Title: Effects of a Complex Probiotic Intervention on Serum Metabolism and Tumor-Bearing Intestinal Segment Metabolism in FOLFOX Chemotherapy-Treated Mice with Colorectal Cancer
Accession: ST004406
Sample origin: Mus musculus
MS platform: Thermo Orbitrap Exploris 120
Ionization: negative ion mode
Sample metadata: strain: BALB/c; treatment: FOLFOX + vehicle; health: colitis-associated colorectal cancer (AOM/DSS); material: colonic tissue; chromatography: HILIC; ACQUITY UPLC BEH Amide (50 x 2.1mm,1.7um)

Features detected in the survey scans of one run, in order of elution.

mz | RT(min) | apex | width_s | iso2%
1018.082 | 2.83 | 2.7e5 | 4 | -
955.576 | 2.83 | 2.7e5 | 4 | -
328.235 | 2.83 | 2.5e5 | 44 | -
1080.591 | 2.83 | 2.3e5 | 3 | -
1143.097 | 2.83 | 2.3e5 | 3 | -
1199.615 | 2.83 | 1.8e5 | 3 | -
885.584 | 2.83 | 1.8e5 | 4 | -
886.582 | 2.83 | 1.7e5 | 4 | -
307.263 | 2.83 | 1.7e5 | 50 | -
1162.074 | 2.83 | 1.7e5 | 4 | -
166.029 | 2.83 | 1.7e5 | 3 | -
822.575 | 2.83 | 1.6e5 | 4 | -
293.067 | 2.84 | 1.6e6 | 3 | -
181.028 | 2.84 | 9.2e5 | 4 | -
1021.085 | 2.84 | 5.6e5 | 5 | -
912.045 | 2.84 | 4.8e5 | 5 | -
292.071 | 2.84 | 4.0e5 | 3 | -
773.052 | 2.84 | 3.4e5 | 4 | -
331.263 | 2.84 | 3.2e5 | 50 | -
898.068 | 2.84 | 3.1e5 | 5 | -
1037.059 | 2.84 | 2.8e5 | 5 | -
772.057 | 2.84 | 2.5e5 | 4 | -
1147.099 | 2.84 | 2.1e5 | 5 | -
254.220 | 2.84 | 1.6e5 | 69 | -
788.032 | 2.84 | 1.5e5 | 4 | -
958.574 | 2.84 | 1.4e5 | 4 | -
966.564 | 2.84 | 1.4e5 | 4 | -
288.155 | 2.84 | 1.3e5 | 3 | -
1092.580 | 2.84 | 1.3e5 | 4 | -
521.033 | 2.85 | 1.5e6 | 5 | 21
364.090 | 2.85 | 1.2e6 | 9 | -
646.046 | 2.85 | 1.0e6 | 4 | -
537.004 | 2.85 | 9.9e5 | 5 | 25
366.107 | 2.85 | 8.0e5 | 3 | -
346.989 | 2.85 | 8.0e5 | 5 | 9
662.016 | 2.85 | 7.4e5 | 4 | 29
305.247 | 2.85 | 5.5e5 | 94 | -
427.125 | 2.85 | 5.3e5 | 3 | -
113.024 | 2.85 | 5.2e5 | 4 | -
809.010 | 2.85 | 3.3e5 | 3 | -
187.002 | 2.85 | 2.4e5 | 6 | -
278.980 | 2.85 | 2.2e5 | 3 | -
934.024 | 2.85 | 2.2e5 | 3 | -
447.127 | 2.85 | 2.1e5 | 3 | -
217.029 | 2.85 | 2.0e5 | 4 | -
285.108 | 2.85 | 1.6e5 | 5 | -
426.128 | 2.85 | 1.5e5 | 3 | -
1059.036 | 2.85 | 1.3e5 | 3 | -
396.004 | 2.86 | 1.4e6 | 4 | 25
411.981 | 2.86 | 1.2e6 | 5 | 15
327.232 | 2.86 | 9.3e5 | 73 | -
215.032 | 2.86 | 5.5e5 | 4 | -
322.113 | 2.86 | 3.5e5 | 3 | -
683.997 | 2.86 | 3.5e5 | 3 | -
227.960 | 2.86 | 3.4e5 | 3 | -
296.134 | 2.86 | 3.3e5 | 2 | -
793.036 | 2.86 | 3.0e5 | 3 | -
668.026 | 2.86 | 2.2e5 | 3 | -
277.216 | 2.86 | 1.7e5 | 68 | -
339.053 | 2.86 | 1.6e5 | 3 | -
918.053 | 2.86 | 1.4e5 | 3 | -
275.031 | 2.87 | 8.8e5 | 3 | -
331.011 | 2.87 | 7.5e5 | 5 | -
274.060 | 2.87 | 6.5e5 | 4 | -
320.061 | 2.87 | 5.9e5 | 3 | -
558.981 | 2.87 | 4.9e5 | 4 | -
198.074 | 2.87 | 4.7e5 | 3 | -
260.022 | 2.87 | 3.9e5 | 4 | -
323.076 | 2.87 | 3.7e5 | 4 | -
291.005 | 2.87 | 3.4e5 | 3 | -
368.118 | 2.87 | 3.3e5 | 3 | -
400.032 | 2.87 | 2.9e5 | 3 | -
302.051 | 2.87 | 2.8e5 | 3 | -
528.262 | 2.87 | 2.7e5 | 3 | -
416.010 | 2.87 | 2.6e5 | 3 | -
373.171 | 2.87 | 2.6e5 | 3 | -
543.012 | 2.87 | 2.6e5 | 4 | -
472.236 | 2.87 | 2.4e5 | 5 | -
543.001 | 2.87 | 2.4e5 | 4 | 47
493.984 | 2.87 | 2.4e5 | 5 | -
286.023 | 2.87 | 2.3e5 | 3 | -
574.955 | 2.87 | 2.3e5 | 4 | -
351.017 | 2.87 | 2.3e5 | 3 | -
129.032 | 2.87 | 2.2e5 | 3 | -
117.068 | 2.87 | 2.1e5 | 3 | -
335.039 | 2.87 | 2.1e5 | 3 | -
214.048 | 2.87 | 2.1e5 | 3 | -
705.975 | 2.87 | 1.8e5 | 3 | -
210.038 | 2.87 | 1.8e5 | 3 | -
329.182 | 2.87 | 1.5e5 | 3 | -
436.166 | 2.87 | 1.5e5 | 3 | -
830.991 | 2.87 | 1.5e5 | 3 | -
281.995 | 2.88 | 1.2e6 | 7 | 5
266.018 | 2.88 | 9.1e5 | 7 | -
258.082 | 2.88 | 7.6e5 | 4 | -
206.010 | 2.88 | 6.7e5 | 7 | -
293.175 | 2.88 | 6.3e5 | 11 | -
417.999 | 2.88 | 5.6e5 | 5 | -
209.948 | 2.88 | 4.9e5 | 4 | -
433.973 | 2.88 | 4.8e5 | 5 | -
333.986 | 2.88 | 4.2e5 | 4 | -
349.963 | 2.88 | 3.1e5 | 5 | -
428.990 | 2.88 | 3.1e5 | 5 | -
221.983 | 2.88 | 2.8e5 | 6 | -
413.014 | 2.88 | 2.3e5 | 5 | -
478.007 | 2.88 | 2.0e5 | 4 | -
213.012 | 2.88 | 1.9e5 | 3 | -
580.969 | 2.88 | 1.8e5 | 3 | -
353.005 | 2.88 | 1.7e5 | 4 | -
329.145 | 2.88 | 1.7e5 | 3 | -
342.097 | 2.88 | 1.4e5 | 3 | -
496.957 | 2.88 | 1.3e5 | 3 | -
564.996 | 2.88 | 1.3e5 | 3 | -
363.997 | 2.90 | 3.6e5 | 5 | -
348.021 | 2.90 | 2.8e5 | 5 | -
284.970 | 2.90 | 2.6e5 | 5 | -
268.993 | 2.90 | 2.2e5 | 5 | -
267.145 | 2.90 | 2.1e5 | 7 | -
355.980 | 2.90 | 1.7e5 | 4 | -
192.033 | 2.90 | 1.7e5 | 4 | -
116.928 | 2.90 | 1.4e5 | 9 | -
414.074 | 2.90 | 1.3e5 | 5 | -
341.082 | 2.91 | 1.7e6 | 8 | -
182.031 | 2.91 | 1.1e6 | 8 | -
167.020 | 2.91 | 6.3e5 | 8 | -
288.119 | 2.91 | 5.3e5 | 3 | -
351.114 | 2.91 | 3.9e5 | 3 | -
325.088 | 2.91 | 3.8e5 | 9 | -
501.266 | 2.91 | 2.8e5 | 3 | -
381.075 | 2.91 | 2.2e5 | 3 | -
350.108 | 2.91 | 1.8e5 | 5 | -
306.096 | 2.91 | 1.6e5 | 4 | -
490.032 | 2.91 | 1.6e5 | 3 | -
429.135 | 2.92 | 1.5e6 | 3 | -
262.069 | 2.92 | 1.3e6 | 3 | -
327.062 | 2.92 | 9.9e5 | 3 | -
343.036 | 2.92 | 7.6e5 | 3 | 11
322.077 | 2.92 | 6.5e5 | 3 | -
265.043 | 2.92 | 6.3e5 | 3 | -
278.043 | 2.92 | 6.2e5 | 3 | -
338.055 | 2.92 | 5.4e5 | 3 | -
224.958 | 2.92 | 4.6e5 | 6 | -
387.070 | 2.92 | 3.5e5 | 3 | -
443.114 | 2.92 | 3.2e5 | 7 | -
163.039 | 2.92 | 2.9e5 | 3 | -
218.022 | 2.92 | 2.9e5 | 3 | -
403.048 | 2.92 | 2.5e5 | 3 | -
344.082 | 2.92 | 2.5e5 | 4 | -
425.039 | 2.92 | 2.3e5 | 3 | -
202.048 | 2.92 | 2.2e5 | 3 | -
491.153 | 2.92 | 2.0e5 | 3 | -
420.057 | 2.92 | 2.0e5 | 3 | -
360.129 | 2.92 | 1.9e5 | 3 | -
409.065 | 2.92 | 1.8e5 | 3 | -
473.124 | 2.92 | 1.7e5 | 4 | -
485.049 | 2.92 | 1.6e5 | 3 | -
304.150 | 2.92 | 1.5e5 | 4 | -
199.969 | 2.92 | 1.5e5 | 3 | -
281.017 | 2.93 | 3.0e5 | 3 | -
174.992 | 2.93 | 2.0e5 | 7 | -
381.006 | 2.93 | 1.5e5 | 5 | -
360.045 | 2.93 | 1.4e5 | 3 | -
300.024 | 2.93 | 1.3e5 | 4 | -
284.051 | 2.93 | 1.3e5 | 3 | -
219.977 | 2.94 | 5.3e5 | 6 | -
283.028 | 2.94 | 4.1e5 | 7 | -
299.003 | 2.94 | 4.0e5 | 13 | -
203.999 | 2.94 | 2.9e5 | 5 | -
359.013 | 2.94 | 2.7e5 | 5 | -
111.020 | 2.95 | 1.0e6 | 4 | -
238.049 | 2.95 | 9.9e5 | 3 | -
318.130 | 2.95 | 3.7e5 | 3 | -
283.077 | 2.95 | 2.8e5 | 9 | -
203.067 | 2.95 | 2.2e5 | 5 | -
173.056 | 2.95 | 1.9e5 | 4 | -
243.061 | 2.95 | 1.9e5 | 3 | -
256.067 | 2.96 | 1.5e6 | 3 | 11
135.029 | 2.96 | 1.4e6 | 7 | -
236.004 | 2.96 | 9.8e5 | 7 | -
272.044 | 2.96 | 8.1e5 | 3 | -
72.993 | 2.96 | 4.8e5 | 7 | -
244.129 | 2.96 | 4.4e5 | 3 | -
316.087 | 2.96 | 4.1e5 | 3 | -
173.093 | 2.96 | 4.1e5 | 3 | -
154.036 | 2.96 | 4.1e5 | 9 | -
226.996 | 2.96 | 3.8e5 | 7 | -
345.177 | 2.96 | 3.7e5 | 3 | -
229.082 | 2.96 | 3.7e5 | 10 | -
158.118 | 2.96 | 3.5e5 | 3 | -
143.991 | 2.96 | 3.3e5 | 4 | -
253.030 | 2.96 | 3.2e5 | 7 | -
199.072 | 2.96 | 3.2e5 | 3 | -
572.303 | 2.96 | 3.2e5 | 3 | -
272.061 | 2.96 | 2.7e5 | 5 | -
354.045 | 2.96 | 2.5e5 | 3 | -
236.051 | 2.96 | 2.1e5 | 5 | -
224.067 | 2.96 | 2.1e5 | 7 | -
128.071 | 2.96 | 2.0e5 | 3 | -
188.056 | 2.96 | 2.0e5 | 8 | -
133.014 | 2.96 | 1.9e5 | 4 | -
